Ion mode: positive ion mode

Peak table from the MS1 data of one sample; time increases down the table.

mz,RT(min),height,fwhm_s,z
699.630,17.24,5.1e1,3,-
599.517,17.24,4.8e1,4,-
572.500,17.24,4.2e1,4,-
480.441,17.24,2.6e1,5,-
495.465,17.24,2.4e1,5,-
642.575,17.25,6.3e1,7,-
656.594,17.25,6.0e1,12,-
570.467,17.25,4.1e1,5,-
385.291,17.25,3.5e1,9,-
559.500,17.25,3.4e1,5,-
445.313,17.25,3.3e1,10,-
483.465,17.25,1.5e1,3,-
124.088,17.25,1.5e1,7,-
700.646,17.26,6.0e1,4,-
681.642,17.26,5.8e1,5,-
675.636,17.26,5.7e1,8,-
683.629,17.26,4.3e1,4,-
711.664,17.26,3.6e1,5,-
740.685,17.26,3.4e1,7,-
684.213,17.26,2.5e1,7,-
380.339,17.26,2.2e1,5,-
424.354,17.26,2.2e1,5,-
743.729,17.26,1.6e1,5,-
500.524,17.26,1.3e1,5,-
684.628,17.27,5.3e1,4,-
763.720,17.27,1.5e1,4,-
656.604,17.28,5.2e1,6,-
671.607,17.28,5.0e1,8,-
547.491,17.28,4.3e1,3,-
523.494,17.28,4.0e1,11,-
725.661,17.28,3.1e1,8,-
665.652,17.28,5.8e1,6,-
686.644,17.28,5.6e1,10,-
549.508,17.28,5.0e1,12,-
522.495,17.28,4.8e1,12,-
641.559,17.28,4.2e1,7,-
556.569,17.28,4.1e1,8,-
265.967,17.28,3.3e1,10,-
544.466,17.28,3.0e1,7,-
601.540,17.29,6.1e1,10,-
704.676,17.29,5.9e1,4,-
738.688,17.29,4.1e1,7,-
729.663,17.29,4.1e1,9,-
496.481,17.29,3.6e1,11,-
506.457,17.29,3.0e1,13,-
742.694,17.29,2.8e1,4,-
489.330,17.29,2.4e1,5,-
731.711,17.29,2.3e1,4,-
112.086,17.29,1.3e1,7,-
567.554,17.30,5.8e1,4,-
629.573,17.30,5.8e1,5,-
573.506,17.30,5.1e1,7,-
508.472,17.30,4.0e1,5,-
413.266,17.30,3.7e1,4,-
628.558,17.31,6.2e1,7,-
657.591,17.31,5.7e1,2,-
609.609,17.31,5.3e1,4,-
438.383,17.31,3.2e1,3,-
339.347,17.31,2.8e1,8,-
273.173,17.31,2.3e1,4,-
226.957,17.31,1.6e1,5,-
815.672,17.31,1.5e1,7,-
659.605,17.32,6.3e1,8,-
642.570,17.32,5.9e1,4,-
534.492,17.32,5.7e1,15,-
443.329,17.32,5.5e1,14,-
535.495,17.32,4.4e1,15,-
512.506,17.32,3.2e1,4,-
526.426,17.32,3.0e1,7,-
481.440,17.32,2.0e1,6,-
560.516,17.33,4.6e1,3,-
459.328,17.33,2.8e1,7,-
429.319,17.33,2.5e1,7,-
520.478,17.33,4.7e1,14,-
503.428,17.33,2.5e1,3,-
478.423,17.33,2.0e1,4,-
331.212,17.33,1.6e1,4,-
539.519,17.34,4.5e1,14,-
711.652,17.34,3.4e1,2,-
766.726,17.34,2.7e1,4,-
493.436,17.34,2.4e1,8,-
696.651,17.35,6.3e1,9,-
563.523,17.35,5.5e1,8,-
748.713,17.35,4.8e1,7,-
772.695,17.35,2.7e1,5,-
697.635,17.36,4.9e1,7,-
589.537,17.37,5.7e1,3,-
673.615,17.37,5.7e1,7,-
574.519,17.37,5.1e1,5,-
547.485,17.37,5.0e1,7,-
699.624,17.37,4.2e1,3,-
586.528,17.37,4.1e1,5,-
556.581,17.37,3.3e1,11,-
217.104,17.37,2.9e1,6,-
752.507,17.37,2.7e1,5,-
394.340,17.37,1.8e1,5,-
105.953,17.37,1.4e1,5,-
628.565,17.38,5.8e1,6,-
583.587,17.38,4.9e1,10,-
703.663,17.38,4.5e1,5,-
585.500,17.38,4.1e1,6,-
684.613,17.39,5.4e1,6,-
401.284,17.39,3.8e1,16,-
406.327,17.39,3.1e1,9,-
103.958,17.39,2.5e1,19,-
790.613,17.39,1.8e1,5,-
746.728,17.39,4.3e1,4,-
559.487,17.39,4.1e1,3,-
543.449,17.39,1.9e1,5,-
597.593,17.40,5.7e1,5,-
553.535,17.40,5.6e1,3,-
643.578,17.40,5.5e1,20,-
561.510,17.40,4.5e1,7,-
570.586,17.40,2.9e1,4,-
527.533,17.40,2.3e1,3,-
710.661,17.41,5.7e1,8,-
708.685,17.41,5.4e1,9,-
698.649,17.41,4.4e1,6,-
725.666,17.41,2.9e1,6,-
569.586,17.41,2.9e1,4,-
516.447,17.41,2.3e1,3,-
821.559,17.41,2.0e1,3,-
587.517,17.42,5.9e1,10,-
524.513,17.42,5.2e1,5,-
539.529,17.42,3.7e1,7,-
371.276,17.42,2.4e1,8,-
424.356,17.42,2.0e1,3,-
436.360,17.42,1.2e1,4,-
659.618,17.43,6.0e1,4,-
575.523,17.43,6.0e1,8,-
671.607,17.43,5.2e1,9,-
765.525,17.43,5.1e1,3,-
737.695,17.43,2.8e1,5,-
611.512,17.43,2.4e1,3,-
778.523,17.43,1.4e1,3,-
657.600,17.44,5.2e1,5,-
560.517,17.44,5.1e1,5,-
572.505,17.44,4.5e1,4,-
146.980,17.44,3.6e1,4,-
511.491,17.44,3.6e1,7,-
475.391,17.44,2.2e1,7,-
514.533,17.44,2.1e1,3,-
574.527,17.44,5.7e1,3,-
714.667,17.44,5.4e1,9,-
670.609,17.44,5.2e1,5,-
615.545,17.44,4.9e1,5,-
571.484,17.44,4.9e1,20,-
627.561,17.44,4.6e1,5,-
520.476,17.44,3.8e1,5,-
523.487,17.44,3.7e1,8,-
445.308,17.44,3.2e1,6,-
752.702,17.44,2.4e1,3,-
528.548,17.44,2.3e1,3,-
124.086,17.44,1.5e1,11,-
510.492,17.45,4.9e1,13,-
598.615,17.45,4.4e1,4,-
519.453,17.45,3.3e1,3,-
422.370,17.45,1.9e1,5,-
136.020,17.45,1.6e1,10,-
629.564,17.46,5.9e1,21,-
730.677,17.46,5.4e1,3,-
716.672,17.46,5.1e1,6,-
573.504,17.46,4.7e1,5,-
496.484,17.46,4.4e1,3,-
521.467,17.46,4.1e1,5,-
687.634,17.46,4.1e1,7,-
498.503,17.46,3.8e1,7,-
391.282,17.46,3.2e1,12,-
543.454,17.46,2.8e1,4,-
739.656,17.46,2.6e1,3,-
424.362,17.46,2.3e1,6,-
691.512,17.46,2.3e1,6,-
548.507,17.47,5.9e1,20,-
685.608,17.47,4.5e1,5,-
525.510,17.47,3.8e1,6,-
551.524,17.48,5.4e1,15,-
751.507,17.48,5.4e1,7,-
586.529,17.48,4.5e1,3,-
639.641,17.48,4.1e1,8,-
507.461,17.48,3.7e1,9,-
745.632,17.48,3.4e1,5,-
754.698,17.48,3.1e1,8,-
505.432,17.48,2.6e1,3,-
829.653,17.48,1.2e1,8,-
628.569,17.49,5.8e1,3,-
715.648,17.49,3.9e1,3,-
726.676,17.49,3.6e1,6,-
750.730,17.49,3.3e1,4,-
503.418,17.49,2.9e1,5,-
507.466,17.49,2.7e1,6,-
547.489,17.50,4.5e1,5,-
641.560,17.50,4.4e1,8,-
584.501,17.50,4.1e1,6,-
158.963,17.50,1.9e1,4,-
483.457,17.50,1.7e1,6,-
477.414,17.50,1.7e1,4,-
147.934,17.50,1.4e1,6,-
494.466,17.50,2.9e1,11,-
480.452,17.50,2.3e1,4,-
553.539,17.51,5.4e1,9,-
